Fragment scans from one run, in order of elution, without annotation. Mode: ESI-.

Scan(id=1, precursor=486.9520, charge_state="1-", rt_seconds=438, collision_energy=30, msms=[(66.784, 26), (84.653, 21), (93.714, 22), (96.367, 24), (122.841, 24), (182.341, 24), (196.879, 22), (205.674, 23), (214.495, 25), (214.523, 100), (359.587, 30)])

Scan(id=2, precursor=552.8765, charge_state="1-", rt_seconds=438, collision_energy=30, msms=[(52.919, 82), (54.985, 80), (101.072, 72), (112.984, 74), (137.003, 82), (181.034, 91), (193.173, 87), (247.960, 84), (353.154, 87), (396.004, 85), (467.534, 96), (482.905, 100)])

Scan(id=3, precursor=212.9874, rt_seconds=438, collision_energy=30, msms=[(58.933, 4), (61.987, 4), (68.995, 4), (112.985, 15), (118.923, 23), (128.009, 100), (152.046, 4), (166.993, 5), (168.989, 48)])

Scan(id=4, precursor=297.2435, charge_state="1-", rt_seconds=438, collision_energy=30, msms=[(86.925, 14), (196.805, 15), (215.758, 15), (220.789, 13), (238.037, 15), (280.878, 13), (297.243, 100)])

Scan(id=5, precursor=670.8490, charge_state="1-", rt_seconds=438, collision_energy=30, msms=[(55.953, 46), (99.025, 48), (100.932, 100), (108.980, 51), (109.143, 51), (115.920, 76), (150.186, 68), (158.975, 80), (167.867, 56), (167.966, 49), (181.064, 59), (413.141, 59), (482.988, 64), (575.546, 54)])

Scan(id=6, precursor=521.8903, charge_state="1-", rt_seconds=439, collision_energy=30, msms=[(61.987, 100), (117.104, 11), (165.025, 12), (172.024, 13), (189.772, 13), (218.864, 11), (268.074, 12)])

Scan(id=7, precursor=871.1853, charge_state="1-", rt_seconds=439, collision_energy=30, msms=[(69.035, 25), (82.044, 23), (112.984, 100), (129.024, 29), (284.722, 30), (427.735, 28), (459.289, 25), (519.762, 27), (699.673, 56), (780.793, 27)])

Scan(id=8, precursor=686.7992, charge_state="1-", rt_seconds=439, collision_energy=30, msms=[(70.908, 33), (100.932, 64), (110.105, 35), (115.920, 100), (158.974, 62), (162.121, 36), (162.162, 32), (163.112, 33), (183.233, 33), (395.417, 33), (452.163, 32), (528.902, 40), (532.790, 40)])

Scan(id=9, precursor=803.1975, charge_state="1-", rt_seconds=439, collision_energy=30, msms=[(65.991, 7), (91.021, 26), (149.008, 12), (162.120, 8), (165.040, 87), (199.828, 7), (223.028, 100), (239.059, 10), (277.047, 8), (384.220, 7), (699.987, 12)])

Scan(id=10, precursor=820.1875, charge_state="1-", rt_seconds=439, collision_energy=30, msms=[(61.987, 100), (150.971, 4), (192.168, 4), (199.023, 3), (224.874, 3), (229.022, 3), (259.708, 3), (278.208, 4), (344.262, 3), (388.851, 3), (413.300, 4), (447.113, 3), (504.548, 5), (645.990, 4), (699.413, 6)])

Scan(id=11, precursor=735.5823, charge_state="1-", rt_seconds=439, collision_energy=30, msms=[(61.986, 7), (84.029, 6), (170.063, 6), (191.882, 7), (210.246, 100), (307.300, 6), (540.926, 6), (645.217, 7), (657.487, 7)])

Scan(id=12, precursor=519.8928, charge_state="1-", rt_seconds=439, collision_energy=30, msms=[(51.976, 12), (61.987, 72), (93.108, 9), (211.071, 100), (211.084, 20), (358.734, 11), (400.661, 11)])

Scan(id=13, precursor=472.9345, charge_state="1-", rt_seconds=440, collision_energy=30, msms=[(98.035, 84), (129.035, 92), (140.006, 78), (168.043, 72), (186.131, 100), (271.008, 84), (292.049, 90)])

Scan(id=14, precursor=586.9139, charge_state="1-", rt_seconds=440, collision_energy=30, msms=[(64.008, 50), (64.937, 59), (100.932, 82), (112.985, 68), (113.960, 42), (115.012, 49), (115.920, 100), (331.119, 59), (518.094, 64)])

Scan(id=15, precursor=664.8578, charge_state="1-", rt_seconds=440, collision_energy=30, msms=[(52.054, 9), (54.960, 9), (58.917, 9), (61.094, 9), (63.027, 10), (78.872, 9), (100.932, 18), (115.920, 52), (129.881, 10), (130.075, 10), (148.181, 11), (151.938, 12), (158.975, 36), (177.046, 11), (211.179, 27), (211.191, 100), (221.082, 11), (333.652, 10), (395.789, 10), (457.970, 9)])

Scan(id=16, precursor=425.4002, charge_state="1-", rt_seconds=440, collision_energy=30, msms=[(59.013, 100), (108.939, 15), (144.846, 25), (144.860, 16), (212.880, 97), (220.002, 16), (237.219, 19), (257.057, 14), (263.093, 16), (274.197, 16), (292.729, 18), (305.272, 15), (395.391, 19), (425.399, 77)])

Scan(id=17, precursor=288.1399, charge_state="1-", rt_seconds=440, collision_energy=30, msms=[(66.004, 10), (91.048, 10), (160.933, 10), (183.806, 9), (208.862, 13), (245.085, 100), (249.731, 13), (288.140, 21)])

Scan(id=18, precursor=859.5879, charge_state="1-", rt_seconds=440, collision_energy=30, msms=[(100.932, 67), (110.105, 11), (115.920, 100), (158.975, 72), (186.837, 12), (293.176, 14), (351.675, 15), (477.468, 13), (499.138, 12), (514.518, 14), (560.107, 16), (742.916, 13)])

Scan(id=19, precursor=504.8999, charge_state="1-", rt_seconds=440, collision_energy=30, msms=[(51.045, 82), (51.049, 70), (111.129, 74), (219.007, 75), (228.056, 88), (381.242, 100), (391.761, 96), (418.705, 86)])

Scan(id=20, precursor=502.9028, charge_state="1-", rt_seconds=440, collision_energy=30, msms=[(121.129, 94), (128.127, 93), (186.989, 100), (239.219, 99), (348.753, 99), (399.998, 96)])

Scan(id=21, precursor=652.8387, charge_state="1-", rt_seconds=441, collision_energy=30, msms=[(52.051, 20), (53.072, 20), (100.933, 58), (115.920, 100), (158.975, 54), (309.195, 23), (517.745, 24), (604.180, 21), (619.834, 20), (643.467, 21), (646.310, 22), (649.644, 22)])

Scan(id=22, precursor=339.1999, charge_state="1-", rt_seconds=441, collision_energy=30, msms=[(64.037, 3), (89.120, 4), (100.952, 3), (113.935, 3), (114.066, 3), (117.069, 3), (162.168, 5), (176.190, 3), (214.165, 3), (278.865, 3), (339.200, 100)])

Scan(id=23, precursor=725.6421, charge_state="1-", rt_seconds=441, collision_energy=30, msms=[(56.896, 23), (61.905, 23), (134.938, 27), (162.930, 25), (179.108, 26), (203.137, 26), (212.787, 81), (212.800, 100), (345.904, 28), (419.688, 26), (427.526, 28), (538.770, 29), (603.967, 28), (647.696, 28)])

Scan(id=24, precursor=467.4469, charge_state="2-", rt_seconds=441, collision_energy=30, msms=[(77.212, 10), (78.692, 9), (106.720, 9), (109.099, 8), (111.342, 10), (116.522, 10), (140.658, 10), (166.326, 10), (172.100, 9), (180.725, 9), (194.515, 9), (214.527, 47), (225.422, 10), (232.208, 10), (302.231, 11), (302.598, 20), (325.165, 12), (367.848, 10), (423.421, 26), (437.435, 17), (467.446, 100), (545.663, 12), (574.374, 10), (600.903, 11), (682.496, 12), (708.920, 10), (853.535, 10)])

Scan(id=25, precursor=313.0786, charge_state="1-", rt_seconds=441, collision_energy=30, msms=[(65.953, 7), (82.976, 6), (91.021, 100), (102.978, 6), (153.162, 8), (216.816, 6), (222.880, 7)])

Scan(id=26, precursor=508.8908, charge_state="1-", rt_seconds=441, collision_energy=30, msms=[(84.473, 25), (86.507, 33), (89.715, 32), (92.734, 30), (92.748, 26), (102.675, 30), (151.040, 29), (154.402, 27), (214.521, 100), (214.533, 52), (265.930, 32), (302.599, 43), (303.564, 28), (367.534, 29)])

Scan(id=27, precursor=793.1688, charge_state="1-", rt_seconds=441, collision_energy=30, msms=[(115.129, 76), (145.095, 100), (249.929, 96), (251.774, 94), (278.750, 98), (357.742, 89), (786.436, 90)])

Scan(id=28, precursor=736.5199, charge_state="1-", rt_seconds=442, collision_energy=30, msms=[(63.895, 12), (77.112, 12), (100.933, 18), (104.894, 12), (623.621, 14), (736.521, 100)])

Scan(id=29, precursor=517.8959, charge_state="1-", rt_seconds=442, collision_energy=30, msms=[(61.987, 100), (81.923, 46), (162.151, 51), (184.033, 48), (237.274, 51), (329.172, 51), (365.808, 50)])

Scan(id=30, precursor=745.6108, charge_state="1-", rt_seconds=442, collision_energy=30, msms=[(156.926, 79), (169.137, 92), (220.121, 86), (301.732, 91), (381.273, 100), (496.467, 81), (522.525, 85), (677.015, 100), (719.347, 85)])

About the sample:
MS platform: Thermo Q Exactive HF-X Orbitrap
Study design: Lipidomics of plasma lipoprotein fractions separated by size exclusion chromatography from transgenic mice carrying human PNPLA3 I148M or wild-type PNPLA3. The aim is to compare triglyceride abundance across VLDL fractions to assess VLDL secretion differences.
Method: reversed phase C30, polarity switching
Run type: pooled QC
This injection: sec fraction: QC Pool; material: Blood (plasma); sample source: Plasma VLDL Fraction
Data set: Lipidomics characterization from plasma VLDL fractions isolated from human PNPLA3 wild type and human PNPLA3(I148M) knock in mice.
